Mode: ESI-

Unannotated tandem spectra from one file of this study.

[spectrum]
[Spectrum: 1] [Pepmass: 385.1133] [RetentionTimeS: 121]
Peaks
[52.548,16], [57.516,13], [63.373,15], [106.325,14], [107.437,15], [108.247,17], [177.055,100], [205.487,15]

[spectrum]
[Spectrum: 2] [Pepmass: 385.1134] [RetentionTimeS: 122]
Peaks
[136.908,22], [154.026,16], [177.054,71], [215.780,100], [304.302,25]

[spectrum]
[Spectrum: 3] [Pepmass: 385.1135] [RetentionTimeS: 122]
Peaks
[76.921,18], [84.053,20], [177.055,100], [177.909,19], [252.727,19]

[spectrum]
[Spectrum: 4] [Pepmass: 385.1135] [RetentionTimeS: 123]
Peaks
[90.900,72], [92.919,100], [145.028,98], [302.865,66], [331.686,68]

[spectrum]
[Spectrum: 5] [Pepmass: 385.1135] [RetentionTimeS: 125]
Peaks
[61.049,21], [63.377,19], [63.515,19], [64.585,20], [72.794,25], [88.568,21], [177.056,100], [221.317,31], [276.365,20], [359.330,21]

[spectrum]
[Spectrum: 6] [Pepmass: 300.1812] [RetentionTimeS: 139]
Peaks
[52.279,33], [56.861,31], [85.328,34], [100.321,30], [115.911,36], [161.415,38], [217.405,100], [217.426,36]

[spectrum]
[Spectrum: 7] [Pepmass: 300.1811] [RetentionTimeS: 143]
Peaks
[54.522,86], [55.688,85], [64.867,100], [89.550,88], [117.711,95], [196.105,91], [277.568,84], [289.181,86]

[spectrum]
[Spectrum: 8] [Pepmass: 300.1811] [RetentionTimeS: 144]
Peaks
[60.045,83], [87.117,80], [130.922,83], [149.820,95], [241.991,91], [242.954,100]

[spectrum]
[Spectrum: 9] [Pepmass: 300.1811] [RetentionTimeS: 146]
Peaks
[67.091,91], [116.993,83], [140.141,99], [149.969,94], [201.029,97], [212.968,97], [238.870,100]

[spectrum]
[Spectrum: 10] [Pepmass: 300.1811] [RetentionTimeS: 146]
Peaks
[52.021,65], [55.930,62], [58.469,64], [59.674,72], [117.293,67], [183.526,77], [221.324,100], [235.120,70]

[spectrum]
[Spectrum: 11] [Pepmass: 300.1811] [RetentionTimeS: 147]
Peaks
[51.934,64], [64.006,88], [73.926,100], [98.110,81], [166.009,84]

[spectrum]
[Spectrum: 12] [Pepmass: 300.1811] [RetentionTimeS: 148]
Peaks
[57.658,25], [58.029,35], [67.743,25], [78.671,27], [103.612,25], [104.190,32], [150.967,27], [166.123,38], [181.483,27], [217.396,100]

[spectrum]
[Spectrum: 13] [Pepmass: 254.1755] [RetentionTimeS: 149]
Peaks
[58.029,100], [72.916,12], [87.044,16], [166.123,20], [218.246,14]

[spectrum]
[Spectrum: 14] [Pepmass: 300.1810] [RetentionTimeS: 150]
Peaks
[58.028,100], [66.083,71], [123.119,76], [152.901,84], [201.873,88]

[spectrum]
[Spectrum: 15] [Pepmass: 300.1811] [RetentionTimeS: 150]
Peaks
[58.029,90], [81.062,21], [87.994,20], [166.123,100]

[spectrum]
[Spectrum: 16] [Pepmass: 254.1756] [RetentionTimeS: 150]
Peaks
[58.029,100], [87.044,23], [166.122,52], [218.248,24]

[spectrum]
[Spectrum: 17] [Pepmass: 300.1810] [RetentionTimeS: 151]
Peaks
[55.946,24], [58.028,26], [218.269,100], [227.833,28], [236.294,32]

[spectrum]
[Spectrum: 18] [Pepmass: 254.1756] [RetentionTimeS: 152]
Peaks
[51.261,11], [58.029,100], [68.466,13], [124.022,12], [133.739,13], [158.899,14], [175.426,12], [181.254,14], [202.727,13]

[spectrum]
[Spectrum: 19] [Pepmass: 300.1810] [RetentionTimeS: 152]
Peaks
[82.343,25], [88.454,26], [88.513,26], [147.306,27], [149.182,27], [166.122,100], [217.394,61], [217.420,36], [285.276,27]

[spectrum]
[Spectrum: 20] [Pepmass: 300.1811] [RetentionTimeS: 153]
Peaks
[51.437,19], [55.748,20], [76.651,23], [182.773,23], [187.562,22], [211.335,23], [217.405,100], [227.987,24]

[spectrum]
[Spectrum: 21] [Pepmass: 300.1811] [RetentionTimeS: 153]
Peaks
[54.744,54], [74.626,61], [78.697,60], [96.573,60], [101.399,64], [135.923,73], [185.256,64], [221.323,100]

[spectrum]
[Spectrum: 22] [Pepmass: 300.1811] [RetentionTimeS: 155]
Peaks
[51.932,94], [71.173,88], [102.049,95], [104.772,95], [116.207,100], [146.618,92], [213.605,92], [270.792,99]

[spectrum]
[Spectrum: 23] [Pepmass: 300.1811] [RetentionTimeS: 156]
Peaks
[64.673,19], [76.424,16], [78.276,17], [81.330,18], [94.927,19], [104.283,20], [217.397,100], [220.617,21]

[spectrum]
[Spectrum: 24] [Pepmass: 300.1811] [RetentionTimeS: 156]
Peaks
[51.247,69], [62.548,84], [67.642,87], [72.594,83], [92.139,85], [94.872,98], [131.869,87], [151.171,99], [157.460,100]

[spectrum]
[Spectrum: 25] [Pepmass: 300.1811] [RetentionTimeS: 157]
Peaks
[68.001,100], [68.974,91], [71.907,97], [85.021,89]

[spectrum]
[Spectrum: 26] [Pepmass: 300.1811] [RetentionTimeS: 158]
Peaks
[62.570,17], [86.633,18], [88.977,18], [105.672,18], [151.416,17], [217.401,100], [238.070,19]

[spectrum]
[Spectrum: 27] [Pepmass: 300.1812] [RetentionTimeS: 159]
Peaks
[63.111,73], [63.202,63], [69.685,79], [75.290,66], [79.042,63], [89.336,70], [91.185,78], [92.020,74], [141.111,79], [221.322,100]

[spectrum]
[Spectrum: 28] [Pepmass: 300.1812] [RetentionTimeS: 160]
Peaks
[52.736,61], [55.535,50], [57.784,58], [84.428,60], [96.136,69], [147.626,62], [166.901,59], [221.319,100], [233.731,63], [283.178,59]

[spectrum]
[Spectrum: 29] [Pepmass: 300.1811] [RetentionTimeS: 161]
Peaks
[56.837,19], [61.704,17], [65.175,20], [92.025,18], [117.807,18], [119.465,18], [217.403,100], [288.659,18]

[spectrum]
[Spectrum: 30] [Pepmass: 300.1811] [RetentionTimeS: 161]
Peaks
[60.086,86], [101.979,91], [121.155,100], [122.151,86], [182.054,91]

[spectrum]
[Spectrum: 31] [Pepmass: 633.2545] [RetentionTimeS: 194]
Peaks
[55.018,5], [57.033,4], [59.013,52], [71.013,100], [71.049,9], [73.028,35], [75.007,4], [83.012,14], [85.028,47], [87.007,5],
[89.023,17], [95.013,24], [99.007,16], [99.044,5], [101.023,79], [113.023,53], [119.034,6], [137.059,4], [149.096,6], [159.029,5],
[161.045,10], [165.055,7], [189.128,5], [287.202,8], [313.181,4], [331.191,19], [359.187,6], [427.211,20]

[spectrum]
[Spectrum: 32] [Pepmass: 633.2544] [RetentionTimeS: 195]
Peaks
[55.018,10], [57.033,11], [58.005,3], [59.013,71], [67.018,4], [71.012,100], [71.049,12], [73.028,29], [83.012,19], [83.049,5],
[85.028,64], [87.007,4], [89.023,7], [95.012,29], [97.028,3], [99.007,11], [99.044,3], [101.023,43], [113.023,29], [137.059,4],
[137.096,4], [149.096,5], [163.112,3], [189.127,5], [261.186,3], [269.191,4], [287.201,5], [331.190,3]

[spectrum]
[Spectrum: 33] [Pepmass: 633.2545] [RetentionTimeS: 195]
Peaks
[55.018,24], [57.033,18], [58.005,2], [59.013,91], [67.018,10], [68.997,6], [71.012,100], [71.049,9], [72.992,3], [73.028,23],
[83.012,16], [83.049,6], [84.020,2], [85.028,59], [87.007,2], [95.013,18], [97.065,2], [99.007,7], [101.023,15], [107.048,2],
[113.023,6], [137.096,3], [149.095,3], [177.127,2]

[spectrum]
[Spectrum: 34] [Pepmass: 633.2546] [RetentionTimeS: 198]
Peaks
[55.018,7], [57.033,6], [59.013,70], [71.012,100], [71.049,18], [73.028,36], [75.007,3], [83.012,14], [83.049,3], [85.028,60],
[89.023,11], [95.012,26], [99.007,6], [101.023,49], [113.023,32], [137.059,3], [163.112,3], [189.127,3], [243.150,3], [577.238,4]

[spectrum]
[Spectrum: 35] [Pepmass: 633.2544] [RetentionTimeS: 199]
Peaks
[55.018,4], [59.013,57], [71.013,100], [71.049,4], [73.028,34], [75.007,3], [83.012,13], [85.028,50], [89.023,23], [95.012,26],
[97.028,4], [99.007,16], [101.023,72], [113.023,55], [119.033,4], [149.096,5], [159.029,3], [161.044,5], [165.055,5], [211.045,3],
[272.297,4], [287.202,6], [313.184,4], [331.191,20], [359.185,4], [427.212,16], [482.969,3], [633.260,4]

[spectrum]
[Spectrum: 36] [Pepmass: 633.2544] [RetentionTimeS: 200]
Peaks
[55.018,7], [57.033,10], [59.013,71], [71.012,100], [71.049,9], [73.028,33], [83.012,6], [85.028,58], [89.023,6], [95.013,24],
[99.007,9], [101.023,51], [113.023,25], [125.962,5], [314.802,6], [444.546,5]

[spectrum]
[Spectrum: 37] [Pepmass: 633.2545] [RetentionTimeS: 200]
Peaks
[59.013,54], [71.013,100], [73.028,35], [83.012,9], [85.028,50], [89.023,14], [95.012,22], [96.900,5], [99.008,10], [101.023,88],
[113.023,53], [130.069,7], [161.044,7], [176.970,5], [279.249,6], [331.191,23], [427.212,13], [613.458,7]

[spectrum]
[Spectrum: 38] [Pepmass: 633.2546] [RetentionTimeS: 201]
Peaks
[58.039,8], [59.013,68], [61.960,7], [71.013,100], [73.028,42], [85.028,39], [89.023,12], [95.012,41], [99.007,9], [101.023,73],
[113.023,53], [120.903,8], [168.151,10], [231.860,8], [427.213,12], [474.098,8]

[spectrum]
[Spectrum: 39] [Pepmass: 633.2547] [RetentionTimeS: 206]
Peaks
[71.012,100], [73.028,19], [74.013,14], [80.057,13], [101.023,33], [113.023,27], [361.829,16]

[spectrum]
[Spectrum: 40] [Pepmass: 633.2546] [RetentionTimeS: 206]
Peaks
[59.013,85], [61.887,80], [71.013,100], [82.943,71], [160.837,81], [199.032,80], [436.349,84], [566.643,86]

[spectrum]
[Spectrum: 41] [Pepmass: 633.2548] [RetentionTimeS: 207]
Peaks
[59.013,41], [71.012,82], [85.028,44], [101.023,27], [179.786,18], [216.767,100]

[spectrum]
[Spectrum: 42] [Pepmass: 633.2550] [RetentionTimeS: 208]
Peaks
[59.013,71], [71.012,100], [192.234,57], [475.276,52]

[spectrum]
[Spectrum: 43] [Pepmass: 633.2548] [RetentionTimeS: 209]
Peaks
[59.012,33], [71.012,37], [85.028,52], [101.022,42], [216.771,100], [557.330,26]

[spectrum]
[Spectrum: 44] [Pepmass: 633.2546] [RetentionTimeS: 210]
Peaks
[68.980,88], [69.003,76], [110.944,86], [121.122,78], [384.001,90], [463.305,100]

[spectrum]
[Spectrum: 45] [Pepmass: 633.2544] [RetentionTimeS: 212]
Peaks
[99.134,24], [104.119,22], [216.754,100], [216.776,44], [298.214,24], [326.871,25], [443.492,23]

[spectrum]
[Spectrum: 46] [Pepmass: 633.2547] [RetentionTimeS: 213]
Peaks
[87.083,84], [165.978,100], [582.959,80]

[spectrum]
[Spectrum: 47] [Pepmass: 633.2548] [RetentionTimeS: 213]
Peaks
[59.013,26], [74.101,27], [87.115,25], [218.034,100], [299.156,25]

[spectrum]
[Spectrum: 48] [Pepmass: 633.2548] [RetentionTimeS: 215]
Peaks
[71.012,73], [75.985,56], [103.138,52], [169.897,48], [304.293,100]

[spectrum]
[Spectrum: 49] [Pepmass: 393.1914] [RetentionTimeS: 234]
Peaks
[58.727,81], [62.124,82], [62.284,69], [71.736,69], [132.527,87], [221.322,100], [352.053,98]

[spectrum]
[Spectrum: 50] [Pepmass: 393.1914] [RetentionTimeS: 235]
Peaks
[57.841,70], [58.372,69], [66.472,100], [73.556,68], [116.825,75], [239.646,77], [253.043,77], [351.702,77]

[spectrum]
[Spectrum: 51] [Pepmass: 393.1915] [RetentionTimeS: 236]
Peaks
[204.110,75], [232.079,100], [317.682,87], [365.657,72]
